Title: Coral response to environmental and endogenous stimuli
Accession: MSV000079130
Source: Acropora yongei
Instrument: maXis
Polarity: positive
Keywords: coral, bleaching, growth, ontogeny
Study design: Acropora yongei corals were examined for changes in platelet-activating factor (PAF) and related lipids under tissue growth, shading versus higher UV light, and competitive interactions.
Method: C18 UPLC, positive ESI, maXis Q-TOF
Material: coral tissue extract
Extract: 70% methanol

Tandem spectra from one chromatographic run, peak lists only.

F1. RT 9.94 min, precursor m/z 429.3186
m/z	Relative
427.3408	100
427.3051	115
427.2160	121
387.1576	90
365.1436	79
311.3030	96
274.1461	125
226.9515	257
167.1006	84
164.1450	79
159.9699	113
158.9947	115
158.9636	1000
90.9802	140

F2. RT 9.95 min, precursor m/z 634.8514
m/z	Relative
632.4672	116
548.4046	107
547.3956	125
519.3730	92
499.3634	89
431.3464	105
417.3424	96
362.9207	89
294.9421	138
277.1430	96
265.1383	131
235.1228	90
226.9508	1000
158.9656	108

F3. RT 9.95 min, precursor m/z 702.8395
m/z	Relative
656.4558	118
635.4922	122
635.4445	142
542.8521	97
477.3626	99
430.9118	160
419.3396	154
362.9283	349
295.1208	100
294.9351	200
279.1212	116
239.9630	104
226.9515	1000
150.1281	104

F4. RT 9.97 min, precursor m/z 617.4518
m/z	Relative
615.4545	1000
571.4360	148
570.4160	197
532.3596	154
527.3688	289
515.3798	173
483.3450	364
479.3519	182
445.3639	204
374.3144	202
361.2670	150
226.9483	189
111.0406	148
95.0506	145

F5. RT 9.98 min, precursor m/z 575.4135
m/z	Relative
573.4393	1000
572.4431	389
541.3574	157
531.4339	180
507.4154	167
507.3830	165
487.3380	162
473.3503	172
454.8257	165
449.3164	162
443.3232	177
211.1149	152
186.1012	160
147.0399	279

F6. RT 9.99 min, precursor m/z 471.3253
m/z	Relative
469.3570	809
468.5474	531
424.3576	327
339.1620	333
267.9698	327
265.9602	333
249.1153	327
219.1064	327
200.9547	562
197.9781	377
193.0804	333
163.0757	370
132.9858	327
129.9871	1000

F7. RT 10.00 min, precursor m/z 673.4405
m/z	Relative
671.4426	493
670.4783	326
655.4698	262
641.4821	239
613.4467	356
603.4426	280
472.3484	490
471.3411	1000
406.3301	251
336.9267	347
319.1540	294
289.1567	324
226.9478	318
200.9495	840

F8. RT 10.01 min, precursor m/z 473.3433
m/z	Relative
471.3419	1000
471.2794	82
457.3895	91
406.3429	112
405.3320	220
263.2027	79
233.1104	91
219.0547	117
200.9512	318
188.0997	89
169.1160	89
158.9633	98
132.9977	91
117.0721	82

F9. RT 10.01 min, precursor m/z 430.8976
m/z	Relative
363.2830	125
357.1526	90
286.0768	100
259.1182	130
242.0519	130
226.9490	339
183.0167	100
176.9720	115
164.1426	150
162.1371	140
159.9688	127
158.9635	1000
149.0282	110
93.0705	102

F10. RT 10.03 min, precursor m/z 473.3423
m/z	Relative
471.3441	1000
429.2931	273
411.3173	316
408.3560	289
407.3351	267
406.3364	406
405.3350	631
402.4496	262
381.8087	262
318.7926	267
249.1114	535
205.0812	267
200.9539	353
135.0016	556

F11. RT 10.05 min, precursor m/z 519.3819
m/z	Relative
517.3852	1000
516.3652	538
485.3956	632
431.3449	566
417.3167	538
405.3253	680
385.2385	576
321.1814	783
295.1457	604
227.2233	519
194.1278	557
191.1034	698
150.1310	557
125.0928	528

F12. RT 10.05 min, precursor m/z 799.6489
m/z	Relative
561.3994	226
421.3329	261
420.3533	312
419.3532	793
417.3318	1000
406.3423	283
405.3328	443
361.2344	210
277.1803	204
250.0122	198
226.9522	309
210.9972	210
198.9545	344
184.0769	213

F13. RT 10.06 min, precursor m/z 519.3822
m/z	Relative
517.3901	1000
459.3846	439
458.1442	417
448.2727	515
431.3947	477
417.3412	424
361.2270	546
260.2123	462
227.9530	409
211.1013	485
141.1341	606
136.1096	417
135.1200	439
135.0021	409

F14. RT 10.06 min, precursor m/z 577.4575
m/z	Relative
575.4531	1000
574.4527	549
461.4216	263
449.3563	403
443.3467	333
433.3272	282
431.3470	277
391.3118	277
389.3018	272
302.2242	277
299.2079	451
259.1636	296
147.0816	361
126.9988	263

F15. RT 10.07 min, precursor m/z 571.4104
m/z	Relative
569.4161	1000
555.3942	304
541.3955	594
447.3462	304
445.3673	304
433.3619	487
433.3189	330
432.3666	325
310.9425	406
265.9678	309
265.1441	309
200.9498	507
175.1096	325
133.0598	335

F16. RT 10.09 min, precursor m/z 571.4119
m/z	Relative
569.4131	422
567.8406	388
501.3474	585
486.3961	374
485.3665	1000
445.3743	428
433.2859	395
317.2242	442
297.1220	374
258.2002	564
217.1590	408
169.0957	367
130.0014	415
123.0888	408

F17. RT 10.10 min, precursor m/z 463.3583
m/z	Relative
461.3591	1000
447.3842	500
445.3575	535
428.3002	547
379.2118	581
336.1319	489
293.1321	477
282.1661	511
243.9325	581
228.9637	511
214.2591	511
204.1675	593
201.9328	442
158.9624	779

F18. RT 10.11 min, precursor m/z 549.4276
m/z	Relative
547.4346	1000
546.4121	147
532.4363	189
513.4301	170
485.3589	340
462.3613	299
461.3580	315
445.3607	351
271.1642	214
245.1542	141
221.1553	164
179.1066	224
173.0968	141
121.0265	141

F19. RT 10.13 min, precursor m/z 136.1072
m/z	Relative
134.0954	301
132.0785	51
122.0927	163
121.0879	1000
120.0806	348
118.0619	102
116.0474	47
108.0747	53
106.0646	252
105.0592	61
104.0508	69
93.0572	50
92.0539	53
48.9510	50

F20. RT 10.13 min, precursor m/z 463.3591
m/z	Relative
461.3480	954
461.3120	739
425.3310	862
393.2908	939
333.2079	708
327.2263	939
270.3246	954
251.0862	923
226.9509	985
175.0790	892
159.0829	739
158.9638	862
157.1061	1000
131.0836	877

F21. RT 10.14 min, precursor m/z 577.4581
m/z	Relative
575.5293	278
575.4620	1000
574.4486	534
574.3745	219
559.4639	241
489.3922	272
475.3731	201
463.3659	207
461.3651	355
459.3626	275
389.2641	201
387.2838	210
193.1252	216
158.9600	198

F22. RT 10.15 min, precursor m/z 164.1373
m/z	Relative
150.1290	83
149.1189	340
148.1117	213
147.0956	72
135.1035	1000
134.0970	644
130.0668	77
122.0925	77
120.0806	68
119.9491	73
119.0690	71
106.0662	80
95.0740	83
91.0560	69

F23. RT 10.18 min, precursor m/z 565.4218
m/z	Relative
563.4391	112
563.4076	133
491.3676	103
461.3542	173
450.3548	133
449.3586	320
447.3427	272
445.3542	113
435.3498	102
419.3476	119
359.2654	110
277.2127	102
226.9500	1000
158.9644	509

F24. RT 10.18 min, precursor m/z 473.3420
m/z	Relative
471.3374	1000
375.3063	465
305.1642	456
301.1999	360
289.1479	404
195.1323	386
191.0313	395
177.1387	579
151.1100	500
134.9993	430
121.1158	605
121.0655	447
107.9669	421
107.9483	412

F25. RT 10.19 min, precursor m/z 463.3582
m/z	Relative
461.3524	892
461.3230	735
461.2577	510
393.2928	608
393.2353	1000
319.2254	510
242.2839	549
237.0678	441
235.1352	510
226.9596	598
159.0801	470
158.9632	951
123.9355	451
123.0398	480

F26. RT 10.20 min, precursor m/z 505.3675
m/z	Relative
503.5333	750
503.3987	1000
503.3331	800
417.3441	762
402.3368	737
295.1415	762
252.8866	675
237.1445	700
219.1391	825
218.9212	687
158.9622	725
135.1173	700
122.9869	974
121.0633	600

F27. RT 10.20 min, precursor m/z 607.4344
m/z	Relative
605.4602	268
573.4526	168
539.3651	231
533.3838	235
477.3428	214
473.3618	227
431.3428	209
421.3323	214
419.3480	348
405.3325	270
336.9267	179
226.9543	274
200.9516	1000
158.9672	201

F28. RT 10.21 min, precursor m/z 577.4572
m/z	Relative
575.4644	1000
574.4618	258
507.4068	198
487.4134	116
487.3798	101
475.3721	110
474.3560	131
448.3472	209
445.3267	169
405.3341	156
391.3198	140
391.2922	171
279.1945	110
150.1006	101

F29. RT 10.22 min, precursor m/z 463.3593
m/z	Relative
461.3684	1000
407.1864	379
393.2166	273
374.3517	416
317.2274	379
226.9473	453
200.9553	311
196.1015	335
193.1336	335
191.0703	311
165.0825	379
128.9518	317
125.0950	379
120.9891	404

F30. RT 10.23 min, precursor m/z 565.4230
m/z	Relative
563.4366	141
562.4937	114
498.3660	136
497.3561	120
477.3685	110
463.3403	113
449.3568	120
447.3427	109
433.3483	133
432.3443	117
319.2606	113
227.9556	131
226.9516	1000
158.9628	407

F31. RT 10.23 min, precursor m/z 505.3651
m/z	Relative
503.4171	1000
460.3702	791
417.3002	582
323.1245	616
301.2180	605
300.1137	814
256.2657	686
247.2381	535
247.1286	535
181.0167	593
176.9723	628
146.1152	523
144.9316	907
94.0698	616

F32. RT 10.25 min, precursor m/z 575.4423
m/z	Relative
573.4472	1000
572.4342	451
555.4197	342
529.4205	504
514.4233	366
501.3955	257
457.3679	271
402.3281	247
347.2598	257
274.2236	296
226.9524	384
151.1132	261
127.1171	299
125.0990	271

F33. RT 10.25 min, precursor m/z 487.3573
m/z	Relative
485.7794	154
485.3544	1000
485.2795	151
419.3437	654
375.2056	151
306.2494	143
263.1213	129
251.1295	129
226.9473	274
218.9149	214
216.9611	134
216.9191	146
158.9605	171
144.9958	149

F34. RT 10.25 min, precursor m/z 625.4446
m/z	Relative
623.4597	1000
608.4854	162
581.4285	158
560.4281	139
534.3531	135
405.3299	210
381.1735	162
327.9023	143
231.0973	262
201.9545	152
200.9495	254
158.9617	189
123.0043	171
97.0380	150

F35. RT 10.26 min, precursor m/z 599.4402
m/z	Relative
597.5259	252
597.4468	1000
581.4244	178
557.4384	175
533.4524	452
531.4175	191
531.3405	200
515.7120	175
463.3693	357
419.3664	200
383.3302	178
226.9489	271
190.0586	178
175.1232	188

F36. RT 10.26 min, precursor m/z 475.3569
m/z	Relative
473.3320	912
473.2245	439
459.3698	373
428.1869	220
407.2812	670
273.1747	297
251.2021	451
207.9230	220
207.1461	483
200.9536	1000
171.1195	428
150.1255	417
137.0067	670
121.0106	297

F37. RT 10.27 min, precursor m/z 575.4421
m/z	Relative
573.5330	193
573.4490	1000
572.4306	222
558.4633	196
557.4500	184
543.4431	203
529.4217	278
485.4151	186
475.3653	246
458.3804	304
445.3396	212
429.3268	244
387.2761	217
231.1660	273

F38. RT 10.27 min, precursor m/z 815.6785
m/z	Relative
813.5630	40
528.4026	40
498.9073	102
429.3363	41
421.3539	53
420.3508	251
419.3465	1000
378.9113	47
362.9178	39
336.9242	140
216.9237	42
192.0004	45
150.1253	77
107.9667	40

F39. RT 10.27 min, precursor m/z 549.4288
m/z	Relative
529.4247	409
503.3932	425
501.3923	310
489.3930	1000
483.3432	381
461.3559	349
446.3759	286
431.3602	349
419.3495	627
347.2505	250
245.0856	250
231.9261	250
115.0756	254
109.0654	246

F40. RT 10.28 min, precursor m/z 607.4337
m/z	Relative
605.4661	577
605.4251	319
604.5057	332
560.4838	403
559.4694	832
507.3662	279
419.3865	265
419.3474	409
377.2969	376
336.9241	279
281.1892	262
265.9610	483
226.9529	477
200.9512	1000

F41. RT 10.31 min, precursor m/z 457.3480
m/z	Relative
455.3427	790
455.2514	516
451.1588	726
351.2724	839
327.2802	742
322.1197	645
270.9990	984
251.1208	597
233.1257	839
167.1421	758
149.1230	823
148.9724	871
139.1116	548
129.9853	1000

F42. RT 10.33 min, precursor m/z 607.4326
m/z	Relative
605.4600	419
604.4935	199
559.4827	286
479.3282	146
447.3474	172
431.3463	323
419.3529	264
404.9122	183
393.2873	153
362.9275	168
283.2699	151
226.9535	496
200.9509	1000
158.9592	417

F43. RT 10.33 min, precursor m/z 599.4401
m/z	Relative
597.4478	1000
557.4300	126
555.4615	124
554.4594	222
533.4570	245
531.3947	210
529.6130	141
529.4299	145
473.3575	138
463.3877	182
261.1437	178
226.9496	438
173.0807	117
158.9611	237

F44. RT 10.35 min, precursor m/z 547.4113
m/z	Relative
545.4214	993
531.4506	804
516.4157	444
501.3938	549
475.3772	1000
409.2942	412
361.3061	418
303.2044	451
277.2072	477
235.1637	412
204.1023	438
179.1049	412
178.1793	438
161.0927	412

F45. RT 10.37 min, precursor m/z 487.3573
m/z	Relative
485.5305	175
485.3578	1000
485.2367	198
420.3419	243
419.3479	179
403.2117	201
333.2038	209
320.1472	201
226.9503	201
217.1199	183
216.9247	228
208.9521	179
158.9620	205
49.0038	272

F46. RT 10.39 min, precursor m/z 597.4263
m/z	Relative
595.4526	493
595.4185	1000
560.4747	294
555.4370	372
531.4293	493
458.3351	294
419.3420	403
362.9228	338
337.2559	273
266.2238	333
226.9521	416
195.1298	268
184.0791	316
160.1086	260

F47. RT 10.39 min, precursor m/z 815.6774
m/z	Relative
813.5508	201
577.5215	177
494.5722	165
419.3460	1000
404.9193	337
379.1645	172
374.2242	162
336.9238	243
291.0872	145
289.1550	162
226.9478	339
200.9508	319
158.9635	408
151.1273	238

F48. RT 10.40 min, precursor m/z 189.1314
m/z	Relative
174.1374	133
174.1127	117
173.1042	245
160.1111	128
159.0920	153
149.1213	740
148.1116	148
148.0749	158
147.0982	166
146.0829	156
135.1000	166
134.0974	1000
120.9649	112
104.0555	143

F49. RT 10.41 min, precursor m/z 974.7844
m/z	Relative
812.8439	233
634.8766	417
571.4272	290
566.9034	382
549.4438	300
498.9048	303
495.5728	293
494.5580	429
469.3423	218
430.9164	1000
420.8937	233
362.9340	382
294.9467	331
226.9476	429

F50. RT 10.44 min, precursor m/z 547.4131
m/z	Relative
530.4276	195
529.4156	191
501.3862	195
488.3808	215
487.3732	1000
477.3890	173
473.3567	374
391.3048	213
388.2575	169
376.3275	177
359.2201	159
319.2531	239
318.2128	217
247.1620	179

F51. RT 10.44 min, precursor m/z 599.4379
m/z	Relative
597.4472	1000
596.8195	122
584.4524	119
539.4063	157
534.4443	119
532.4288	170
531.4508	230
469.3646	124
462.4081	139
258.9097	113
231.1302	115
226.9544	182
158.9621	163
134.9970	117

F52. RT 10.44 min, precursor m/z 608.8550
m/z	Relative
606.4352	216
541.3879	172
489.3440	211
452.4143	373
447.3817	283
435.3388	188
419.3412	219
405.3353	478
377.3008	221
226.9498	203
200.9519	1000
177.1281	159
161.0869	208
129.9874	260

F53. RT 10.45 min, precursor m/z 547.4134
m/z	Relative
545.4254	177
530.4303	213
502.3947	244
501.3911	467
488.3771	197
487.3773	718
474.3620	786
473.3576	1000
459.3350	195
445.3679	192
347.2889	191
191.1049	204
177.0878	219
163.0742	320

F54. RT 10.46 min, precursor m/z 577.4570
m/z	Relative
575.4627	1000
574.4487	246
559.4633	131
512.3954	138
511.3723	234
431.3467	265
235.1696	129
200.9492	131
193.1167	152
190.1412	142
164.1451	127
151.1125	125
136.1232	134
99.0857	131

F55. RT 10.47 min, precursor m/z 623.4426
m/z	Relative
621.4684	888
604.5040	507
555.4237	559
533.4332	559
503.4161	768
499.3753	544
469.3542	537
447.3794	843
433.3649	1000
283.2628	619
226.9507	671
191.1029	507
149.0572	574
147.1101	492

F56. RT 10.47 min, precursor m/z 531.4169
m/z	Relative
529.4142	1000
494.7608	486
441.3668	364
417.3684	357
395.3101	435
388.9847	386
349.2457	429
309.1987	478
242.0455	364
227.1807	457
226.9508	707
158.9684	478
145.0943	364
95.0488	393

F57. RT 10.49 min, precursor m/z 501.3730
m/z	Relative
499.3535	195
433.3641	295
330.2788	154
298.9147	170
263.1511	163
252.9185	160
233.1074	176
226.9521	837
196.1514	180
174.1243	167
158.9641	1000
147.0789	218
135.0041	218
91.9813	154

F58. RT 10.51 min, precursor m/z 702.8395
m/z	Relative
699.5125	79
672.8431	77
637.4600	125
633.4655	97
615.4971	91
571.4249	91
445.3141	87
443.4514	80
362.9241	365
294.9403	152
249.1564	76
233.1193	79
226.9513	1000
158.9632	213

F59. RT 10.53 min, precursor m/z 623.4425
m/z	Relative
621.5015	693
621.4440	673
620.5012	693
593.4276	683
557.4337	752
405.3326	990
319.2725	673
226.9506	1000
218.9158	851
216.9334	673
205.1211	693
169.0103	693
158.9616	940
137.0679	762

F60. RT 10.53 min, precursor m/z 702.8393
m/z	Relative
699.5008	128
669.4987	66
615.4346	68
513.3893	73
447.3418	64
430.9161	97
362.9280	283
294.9365	156
289.1555	64
249.1548	63
236.0645	70
227.9572	105
226.9509	1000
158.9626	151

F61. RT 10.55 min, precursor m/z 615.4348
m/z	Relative
613.4409	603
599.4464	623
555.4481	590
545.4413	450
529.3782	629
527.3634	550
499.3562	550
491.3546	590
483.3695	484
447.3715	503
431.3548	536
429.3271	1000
374.3123	556
305.1878	450

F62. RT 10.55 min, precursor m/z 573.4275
m/z	Relative
571.4346	1000
569.4033	210
558.4568	239
531.4369	233
475.3747	245
473.3626	210
431.3439	283
375.2978	207
306.2422	248
207.1369	233
205.1187	222
191.1031	233
177.0888	230
133.0981	189

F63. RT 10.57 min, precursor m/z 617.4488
m/z	Relative
615.4506	1000
599.4532	193
598.4373	200
559.3972	229
556.4729	284
529.3787	248
499.3759	190
472.3391	236
471.3584	277
461.3502	227
429.3253	292
247.1303	268
235.1270	265
191.1022	202

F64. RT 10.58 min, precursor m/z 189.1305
m/z	Relative
174.1094	107
173.1121	159
172.1142	93
171.0896	105
160.1156	138
149.1188	526
148.1124	113
135.0969	190
134.9612	91
134.0951	1000
133.0835	95
118.0615	124
91.0513	113

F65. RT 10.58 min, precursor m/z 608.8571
m/z	Relative
606.5090	330
450.3709	261
435.3398	346
433.3578	330
419.3519	464
406.3370	258
405.3386	572
404.9072	346
361.2991	294
336.9198	971
268.9362	212
265.9545	294
226.9504	601
200.9498	1000

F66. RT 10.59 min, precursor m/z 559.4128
m/z	Relative
557.4576	1000
557.3593	186
543.4385	210
419.3427	201
301.2183	165
273.1760	180
265.9663	171
226.9501	832
216.9244	186
200.9588	183
173.0994	159
158.9645	326
114.1027	195
109.1034	165

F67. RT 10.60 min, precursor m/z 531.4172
m/z	Relative
529.4237	1000
529.2659	123
463.3731	121
445.3701	154
399.1946	118
388.8525	125
329.2314	125
275.1564	132
265.2511	118
245.1587	165
226.9507	368
159.1133	116
158.9618	167
147.0768	143

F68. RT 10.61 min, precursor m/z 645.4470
m/z	Relative
643.4871	1000
643.4374	196
642.4912	206
599.4534	194
582.5096	167
580.4822	196
577.4799	380
575.4598	249
559.3868	228
511.3759	196
487.3798	169
483.4073	172
158.9645	191
111.0830	169

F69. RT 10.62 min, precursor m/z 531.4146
m/z	Relative
529.4233	1000
529.3625	206
515.4044	210
511.4181	222
445.3506	206
433.3702	206
392.3072	185
354.2421	218
334.2893	206
226.9517	355
158.9630	375
135.0026	294
121.1002	206
90.9768	190

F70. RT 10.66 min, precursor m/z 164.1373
m/z	Relative
164.1407	287
160.1930	63
149.1201	262
148.1078	169
146.0923	60
136.1060	214
135.1030	1000
134.0955	440
122.0961	127
120.0799	251
108.0820	68
106.0680	82
105.0539	66
91.0686	65

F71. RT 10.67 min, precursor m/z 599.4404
m/z	Relative
597.4407	1000
533.4474	320
533.4014	168
531.4351	459
530.4106	193
511.3511	162
489.3497	173
429.3345	135
336.9171	145
294.9379	140
226.9508	439
178.0844	142
158.9623	157
156.1111	170

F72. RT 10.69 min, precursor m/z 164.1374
m/z	Relative
164.1396	158
149.1156	179
148.1463	74
136.1048	150
136.0778	55
135.1033	1000
134.0947	320
134.0496	75
122.0915	54
121.0877	93
120.0793	221
118.0590	48
107.0746	59
103.0542	51

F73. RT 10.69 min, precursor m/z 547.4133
m/z	Relative
545.4101	764
489.3447	627
487.3737	709
475.2716	536
447.3411	682
417.3299	545
405.3243	1000
375.3166	682
362.2867	573
319.2607	709
263.2252	691
239.1635	582
191.1052	609
121.0602	582

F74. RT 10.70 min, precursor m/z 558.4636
m/z	Relative
517.4558	979
491.4120	573
489.3447	667
404.3161	552
287.0379	646
281.1944	615
226.9464	813
218.9106	635
216.9628	594
216.9218	1000
181.1140	698
177.0076	542
139.1104	615
109.1002	792

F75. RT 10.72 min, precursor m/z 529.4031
m/z	Relative
527.4127	521
461.3461	564
366.8940	521
305.1610	532
263.9836	521
226.9494	809
174.9439	553
164.1165	638
163.0830	500
158.9626	1000
149.0956	511
147.0758	585
133.0659	660
107.0730	543

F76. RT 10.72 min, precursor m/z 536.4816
m/z	Relative
534.4553	46
534.4252	52
518.4900	71
420.3567	46
280.2592	241
263.2545	281
262.2515	1000
250.2496	159
245.2251	80
185.1383	45
135.1162	62
129.9848	71
109.0991	45
82.0512	47

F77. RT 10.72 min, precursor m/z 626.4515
m/z	Relative
624.4623	126
623.4669	120
581.4715	79
561.4854	131
560.4887	146
559.4869	475
558.4818	1000
558.2836	76
489.3882	104
317.1973	81
226.9475	270
218.9205	122
216.9166	76
159.0721	76

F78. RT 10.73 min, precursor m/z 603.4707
m/z	Relative
601.4675	1000
600.4670	273
559.4645	190
533.4449	173
503.3531	170
447.3476	190
416.3771	195
362.9099	180
359.3096	200
265.9624	316
226.9487	535
198.9506	170
158.9655	258
129.9874	221

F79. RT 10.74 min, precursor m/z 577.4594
m/z	Relative
575.4619	1000
574.4618	175
560.4557	170
514.4532	158
513.3836	172
504.4106	466
503.4032	338
489.3910	269
475.3777	341
446.3689	161
430.3998	164
405.3246	169
226.9494	222
191.1009	199

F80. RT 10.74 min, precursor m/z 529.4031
m/z	Relative
527.4046	443
460.3739	450
459.3582	389
408.2146	389
362.9190	397
350.9366	443
271.1588	412
266.1750	351
226.9504	1000
221.9708	351
200.9551	565
192.9232	397
158.9630	992
120.0016	504

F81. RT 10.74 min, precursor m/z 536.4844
m/z	Relative
534.4590	114
433.3346	100
280.2576	314
265.9626	125
263.2569	317
263.1995	99
262.2522	1000
256.2541	119
250.2479	140
240.2440	97
226.9506	111
109.0679	112
96.0800	122
95.0871	162

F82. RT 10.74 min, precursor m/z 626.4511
m/z	Relative
624.4645	230
623.3723	133
561.4707	152
560.4370	171
559.4875	231
558.4843	1000
557.4600	197
515.4351	165
382.8821	129
265.9771	127
226.9484	563
200.9486	192
179.1070	129
158.9598	186

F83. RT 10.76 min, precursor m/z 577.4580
m/z	Relative
575.4664	901
559.4733	285
504.4085	310
503.4061	1000
489.3844	582
487.3680	220
476.3823	259
475.3719	618
446.3748	248
419.3489	340
319.2623	241
249.1777	215
226.9547	228
165.0895	267

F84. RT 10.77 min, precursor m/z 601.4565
m/z	Relative
599.4606	1000
598.4719	358
571.4240	381
543.4394	381
533.4605	407
531.4384	416
511.3715	513
475.3762	469
472.4085	319
462.3752	283
461.3693	279
226.9496	903
217.1614	332
159.1182	301

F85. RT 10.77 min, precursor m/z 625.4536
m/z	Relative
623.4661	1000
591.4608	244
559.4940	378
559.4716	252
558.4865	359
558.4540	305
557.4556	755
525.4037	252
285.9359	240
226.9526	458
219.1013	244
201.9525	538
200.9501	294
123.0401	256

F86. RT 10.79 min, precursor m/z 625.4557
m/z	Relative
623.4619	554
623.3719	609
560.4766	380
558.4776	429
557.4551	576
555.4248	429
525.3662	370
457.3766	331
448.3789	342
226.9509	1000
216.9227	973
195.1491	331
163.0734	473
159.9625	337

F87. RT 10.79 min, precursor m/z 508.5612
m/z	Relative
506.4306	847
320.8491	881
284.3358	746
270.3190	796
265.9607	763
254.2906	847
250.1093	864
249.1722	1000
247.9203	881
239.9633	932
221.1856	898
158.9659	847
150.1258	881
124.1085	830

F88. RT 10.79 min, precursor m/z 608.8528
m/z	Relative
606.5219	241
606.4778	227
605.5015	238
577.8033	222
433.3799	159
404.3354	175
345.2369	181
336.9323	381
268.9501	167
265.9649	315
200.9519	1000
185.1308	153
158.9615	170
135.0029	151

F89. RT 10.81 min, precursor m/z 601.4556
m/z	Relative
599.4620	721
598.4454	346
585.4726	312
573.4434	302
571.4308	256
533.4551	299
531.4593	302
461.3587	289
444.3442	283
431.3642	279
362.9332	366
294.9362	239
226.9519	1000
158.9629	425

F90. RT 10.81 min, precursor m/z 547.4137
m/z	Relative
545.4501	229
545.4137	298
529.4260	232
477.3598	235
475.3636	242
462.3686	397
461.3596	424
447.3431	1000
415.2688	192
363.3090	205
280.9962	199
226.9540	215
211.2104	265
123.0023	324

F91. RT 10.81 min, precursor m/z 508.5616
m/z	Relative
494.3223	672
403.4271	1000
361.2597	761
298.9108	732
284.3153	955
267.2439	732
265.1723	717
256.3059	761
242.2931	776
226.9496	985
220.9191	701
204.1553	881
201.1184	791
176.9559	746
